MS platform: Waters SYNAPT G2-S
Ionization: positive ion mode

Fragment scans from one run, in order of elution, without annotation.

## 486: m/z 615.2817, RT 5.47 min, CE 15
600.1717 62
579.9463 44
576.2515 64
540.7271 58
539.1852 38
527.7433 76
489.9562 67
478.1628 42
464.5355 100
458.1004 62
438.7057 40
433.7119 76
417.0793 64
416.7505 36
412.8056 40
406.7251 64
383.1349 40
371.1747 100
335.2046 42
317.7320 40
297.0350 44
279.0419 36
222.9032 47
207.0003 44
187.1474 67
157.0868 33
116.0719 62
110.0702 33

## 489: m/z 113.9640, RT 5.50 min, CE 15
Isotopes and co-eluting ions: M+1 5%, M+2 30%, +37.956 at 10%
82.8189 70
79.5080 100

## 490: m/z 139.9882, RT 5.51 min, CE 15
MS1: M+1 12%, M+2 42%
98.9592 52
77.3076 47
74.1414 100
73.6662 27

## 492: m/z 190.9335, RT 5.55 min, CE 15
156.0401 100
155.0827 40
151.9793 67
147.9521 83
135.0449 54
107.0520 33
107.0471 49

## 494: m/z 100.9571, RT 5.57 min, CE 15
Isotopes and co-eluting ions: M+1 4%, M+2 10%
94.0197 54
91.9062 86
79.0403 100
78.0563 93
70.8858 50

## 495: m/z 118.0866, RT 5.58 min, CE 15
118.0863 66
105.2412 86
90.8970 100
90.4987 86
85.3399 51
83.6724 40
61.7696 60

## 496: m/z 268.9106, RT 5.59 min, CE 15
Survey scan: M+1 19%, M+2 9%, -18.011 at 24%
261.2903 35
236.9205 65
221.9134 42
221.8240 33
220.8807 100
212.8847 100
205.8613 44
194.9133 37
191.8588 65
190.0620 37
181.1017 42
175.8737 58
173.8715 93
169.8728 40
166.9786 81
166.9314 65
159.1866 79
157.0639 40
156.8868 49
155.8623 56
155.0020 72
150.9169 42
147.0794 37
134.8926 74
127.0359 72
98.1358 33
84.9587 65
77.0420 53

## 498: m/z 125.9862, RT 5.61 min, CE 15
125.0992 100

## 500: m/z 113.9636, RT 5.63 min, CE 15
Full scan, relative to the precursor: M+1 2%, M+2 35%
108.0830 86
98.1131 65
92.9547 41
85.1089 33
84.8863 51
82.0437 65
69.8916 58
67.0939 60
63.8977 100
50.0494 95

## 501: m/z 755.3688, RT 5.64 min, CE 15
747.8611 36
747.3532 52
746.8730 61
746.3687 62
743.0352 64
742.1265 54
704.6752 60
683.3329 65
676.8179 37
674.4037 39
661.6883 42
643.2963 73
640.2070 53
629.8339 37
619.0561 100
517.7665 48
517.7545 57
485.2717 49
475.2404 49
462.2732 48
398.1778 52
317.9386 42
295.1155 41
197.0802 35
186.1233 37
167.0775 37
84.0442 50
83.8724 70

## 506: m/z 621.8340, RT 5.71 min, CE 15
621.8380 100
616.3380 56
616.3253 74
541.2870 35
535.5363 43
529.2684 38
510.2895 58
483.1705 39
481.5316 45
468.0980 45
467.9106 36
425.2108 36
367.2964 45
336.1937 38
323.3787 49
317.6917 55
298.1654 52
271.0568 66
248.1390 34
242.2453 36
241.1544 37
227.7450 47
171.1189 36
170.0587 52
136.0766 72
129.1017 66
84.0461 62
70.0657 52

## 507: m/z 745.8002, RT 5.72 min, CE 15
745.8084 100
745.7944 29
741.7481 20
738.6890 28
716.2745 14
707.4215 14
701.5754 28
699.1233 23
698.6282 18
686.2365 31
670.5899 13
658.9896 17
644.2559 16
636.9200 20
635.6609 13
613.3896 13
519.5812 14
458.6903 14
458.2149 22
421.2182 15
180.9128 16
175.0726 13
159.0902 22
129.1044 12
110.0965 13
86.0963 12
85.0852 20
70.0654 15
